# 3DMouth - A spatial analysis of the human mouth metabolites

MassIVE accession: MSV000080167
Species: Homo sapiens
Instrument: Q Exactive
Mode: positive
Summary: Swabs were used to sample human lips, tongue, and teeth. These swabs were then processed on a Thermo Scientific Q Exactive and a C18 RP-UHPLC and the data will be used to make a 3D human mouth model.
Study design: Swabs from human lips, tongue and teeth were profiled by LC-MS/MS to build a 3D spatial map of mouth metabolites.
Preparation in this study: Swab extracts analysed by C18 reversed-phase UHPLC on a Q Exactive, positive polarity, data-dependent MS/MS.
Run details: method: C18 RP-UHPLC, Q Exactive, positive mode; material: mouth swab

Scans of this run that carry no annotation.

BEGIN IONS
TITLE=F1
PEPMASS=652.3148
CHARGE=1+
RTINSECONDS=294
83.050 9
111.044 20
112.048 7
127.075 5
129.055 3
155.070 100
156.073 47
157.075 20
158.078 3
173.081 21
174.084 11
175.086 6
217.107 23
218.110 15
219.112 10
391.185 3
607.285 4
652.314 8
END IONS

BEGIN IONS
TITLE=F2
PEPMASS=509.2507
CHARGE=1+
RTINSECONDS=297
155.070 1
257.136 1
301.162 3
302.164 1
509.257 100
END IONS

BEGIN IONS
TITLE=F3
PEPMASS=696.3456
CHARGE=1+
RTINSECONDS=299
83.050 6
111.044 16
127.075 4
129.055 4
155.070 100
156.073 13
173.081 24
174.084 3
199.096 3
217.107 28
218.110 4
261.133 3
389.180 3
433.207 3
605.280 4
649.306 33
650.309 14
651.312 3
END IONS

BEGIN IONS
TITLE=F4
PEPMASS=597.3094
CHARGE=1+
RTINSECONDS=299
89.060 1
103.077 1
111.044 1
114.093 1
129.093 1
133.088 1
155.070 3
173.081 2
175.089 1
193.100 1
217.107 2
345.194 1
389.215 2
597.309 100
END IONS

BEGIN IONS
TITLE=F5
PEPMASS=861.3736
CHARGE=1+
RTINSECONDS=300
107.070 7
111.044 23
149.071 42
155.070 100
156.073 8
173.081 31
175.050 8
175.086 11
193.097 30
213.102 11
217.107 41
219.076 45
231.113 7
259.107 35
261.133 7
323.113 8
365.170 25
433.206 17
END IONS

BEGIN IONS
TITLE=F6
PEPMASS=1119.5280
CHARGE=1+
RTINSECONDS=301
83.050 7
111.044 20
129.055 6
149.071 12
155.070 100
156.073 7
173.081 26
175.050 5
193.097 18
213.102 9
217.107 27
231.112 8
259.107 29
261.133 7
303.133 5
365.170 13
433.206 12
649.305 6
END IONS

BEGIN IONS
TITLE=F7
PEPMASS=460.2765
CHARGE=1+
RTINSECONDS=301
89.060 4
95.016 3
103.076 100
104.079 6
109.032 3
133.086 2
135.047 6
147.047 6
147.101 35
148.105 3
155.070 6
159.102 2
167.055 2
181.071 8
207.087 19
208.087 3
251.112 5
263.113 3
END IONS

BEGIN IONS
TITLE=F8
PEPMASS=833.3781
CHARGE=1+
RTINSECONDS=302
83.050 10
101.060 6
111.044 46
123.081 4
129.055 18
147.065 4
155.070 100
156.073 9
173.081 41
174.084 4
175.075 5
199.097 4
217.107 34
218.110 4
229.107 12
389.180 7
433.206 11
833.376 47
END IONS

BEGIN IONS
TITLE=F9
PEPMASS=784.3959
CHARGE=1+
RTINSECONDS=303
83.050 6
101.060 8
111.044 16
114.092 6
127.075 4
129.055 4
155.070 100
156.073 10
158.117 9
173.081 28
217.107 28
218.110 4
261.133 10
389.180 6
433.206 9
649.305 7
693.332 15
694.335 6
END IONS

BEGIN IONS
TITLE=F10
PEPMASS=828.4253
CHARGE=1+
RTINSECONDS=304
83.050 5
99.044 5
101.060 55
111.044 17
127.075 4
129.055 5
155.070 100
156.073 10
173.081 24
217.107 39
218.110 5
261.133 9
317.159 12
389.180 5
433.206 27
434.210 7
649.306 9
650.309 4
END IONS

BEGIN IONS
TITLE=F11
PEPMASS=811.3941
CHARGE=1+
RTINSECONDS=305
83.050 7
99.045 3
101.060 52
111.044 16
127.076 4
129.055 4
149.071 3
155.070 100
156.074 10
173.081 22
217.107 31
218.110 4
261.133 7
317.159 8
389.181 4
433.206 18
434.210 3
649.306 4
END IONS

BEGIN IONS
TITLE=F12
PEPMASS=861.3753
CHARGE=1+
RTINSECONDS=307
83.050 6
107.070 7
111.044 24
149.071 37
155.070 100
156.073 8
173.081 25
175.087 9
193.097 31
217.107 32
219.076 45
231.113 7
241.097 8
259.107 29
281.113 6
303.133 8
365.170 26
433.206 11
END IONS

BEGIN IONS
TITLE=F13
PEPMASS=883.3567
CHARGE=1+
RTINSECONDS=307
103.077 1
111.044 3
129.056 1
149.072 1
155.070 16
156.075 1
173.081 6
217.107 6
261.135 1
389.187 1
433.205 3
561.266 1
649.317 1
709.313 2
717.297 1
735.294 2
736.315 1
883.357 100
END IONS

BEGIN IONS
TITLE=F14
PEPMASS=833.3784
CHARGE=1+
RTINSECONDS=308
83.050 9
101.061 5
103.076 7
111.044 37
129.055 12
147.066 4
149.073 5
155.070 100
156.076 7
173.081 36
193.100 5
199.099 5
217.107 35
219.077 9
229.107 11
389.180 7
433.207 10
833.376 31
END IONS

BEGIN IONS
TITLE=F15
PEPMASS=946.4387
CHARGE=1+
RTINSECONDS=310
83.050 5
107.071 4
111.044 19
129.055 5
155.070 100
156.073 9
173.081 31
217.107 39
218.110 4
219.076 46
220.079 5
261.133 9
263.102 5
281.113 7
389.180 6
433.206 18
435.173 4
649.306 8
END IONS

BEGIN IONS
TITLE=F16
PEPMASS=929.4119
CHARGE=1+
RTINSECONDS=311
83.050 7
111.044 19
127.075 5
155.070 100
156.073 9
173.081 31
217.107 38
218.110 4
219.076 45
220.079 6
261.133 8
263.102 4
281.113 6
325.139 4
389.180 6
433.206 16
435.174 5
649.305 6
END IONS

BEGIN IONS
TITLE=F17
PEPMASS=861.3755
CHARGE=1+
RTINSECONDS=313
107.070 8
111.044 25
149.071 38
155.070 100
156.073 9
173.081 30
175.050 8
175.086 10
193.097 30
213.102 9
217.107 42
219.076 47
241.097 8
259.107 39
261.133 9
323.113 10
365.170 27
433.206 17
END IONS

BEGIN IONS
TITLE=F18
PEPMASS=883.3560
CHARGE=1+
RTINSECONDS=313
83.050 4
111.044 9
113.061 3
129.055 3
155.070 51
156.076 3
173.081 19
199.099 3
217.107 21
219.076 9
261.133 4
389.180 5
433.207 10
434.217 2
649.302 3
709.328 2
735.295 3
883.357 100
END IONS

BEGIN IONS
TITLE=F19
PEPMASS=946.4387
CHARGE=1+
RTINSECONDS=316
83.050 5
111.044 20
127.075 4
129.055 6
155.070 100
156.074 9
173.081 29
217.107 39
218.110 5
219.076 39
220.080 6
261.133 9
281.113 6
389.180 6
433.207 18
434.209 5
435.173 5
649.305 7
END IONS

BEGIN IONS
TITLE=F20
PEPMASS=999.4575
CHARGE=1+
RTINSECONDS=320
83.050 12
101.061 6
111.044 48
129.055 14
149.071 14
155.070 100
173.081 46
185.081 14
193.097 18
213.102 9
217.107 33
229.107 9
231.112 9
259.107 37
365.170 15
389.181 8
401.180 22
433.207 14
END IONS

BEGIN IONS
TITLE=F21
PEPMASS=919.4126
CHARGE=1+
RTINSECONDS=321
103.077 12
111.045 16
114.092 6
123.093 4
129.103 4
149.072 4
155.070 42
156.075 3
158.119 5
173.083 18
187.040 3
217.109 10
219.079 4
270.319 12
284.233 3
369.385 3
563.984 4
919.413 100
END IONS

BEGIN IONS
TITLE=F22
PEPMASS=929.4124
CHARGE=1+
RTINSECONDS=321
83.050 7
107.070 4
111.044 21
127.075 5
155.070 100
156.073 8
173.081 27
217.107 33
219.076 46
220.079 5
261.133 7
263.102 4
281.113 6
325.139 5
389.180 5
433.206 14
435.174 4
649.306 5
END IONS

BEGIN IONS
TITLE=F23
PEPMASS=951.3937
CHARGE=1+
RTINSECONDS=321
155.072 2
486.192 1
907.407 2
908.405 1
949.388 1
951.393 100
END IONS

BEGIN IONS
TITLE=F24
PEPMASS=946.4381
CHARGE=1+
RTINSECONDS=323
83.050 6
107.070 5
111.044 20
155.070 100
156.073 8
173.081 29
217.107 37
219.076 46
220.079 6
261.133 8
263.102 4
281.113 7
325.139 6
389.180 5
433.206 19
434.209 4
435.174 5
649.305 7
END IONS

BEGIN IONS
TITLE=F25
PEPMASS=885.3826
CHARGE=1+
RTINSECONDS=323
83.050 6
111.044 16
127.075 5
129.055 5
155.070 100
156.073 9
173.081 37
217.107 39
219.076 47
220.080 6
261.133 10
263.107 5
281.112 6
325.139 6
389.180 13
433.206 13
435.174 6
605.280 6
END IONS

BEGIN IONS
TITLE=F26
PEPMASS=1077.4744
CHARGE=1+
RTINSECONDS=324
83.050 6
111.044 22
149.071 32
155.070 100
156.074 8
173.081 27
175.050 8
175.087 8
193.097 27
213.102 10
217.107 33
219.076 37
231.112 7
241.097 7
259.107 33
261.133 7
365.170 16
433.206 10
END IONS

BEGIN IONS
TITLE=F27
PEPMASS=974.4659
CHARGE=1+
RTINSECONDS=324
83.050 6
107.070 5
111.044 18
129.055 5
155.070 100
156.074 9
173.081 30
217.107 41
219.076 48
220.079 6
261.133 9
281.113 8
325.139 6
389.180 7
433.206 21
434.210 5
435.174 6
649.306 10
END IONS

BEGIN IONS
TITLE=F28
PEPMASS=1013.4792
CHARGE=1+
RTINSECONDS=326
83.050 7
111.044 21
129.055 6
149.071 10
155.070 100
156.074 7
173.081 21
175.050 6
193.097 15
213.102 7
217.107 20
231.113 13
241.097 7
251.080 9
259.107 43
303.134 14
361.117 12
433.207 6
END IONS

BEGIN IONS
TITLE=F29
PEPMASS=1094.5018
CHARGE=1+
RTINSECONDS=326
107.072 6
111.044 23
149.071 30
155.070 100
156.074 8
173.081 27
175.053 7
175.087 7
193.097 27
213.105 8
217.107 33
219.076 32
231.117 6
259.107 31
303.139 6
323.120 6
365.170 16
433.206 9
END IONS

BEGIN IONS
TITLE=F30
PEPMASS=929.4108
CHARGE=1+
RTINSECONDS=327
83.050 7
107.071 4
111.044 20
127.075 5
155.070 100
156.074 9
173.081 29
217.107 36
219.076 45
220.079 5
261.133 8
281.113 7
325.139 6
389.180 6
433.207 15
434.210 4
435.174 5
649.306 6
END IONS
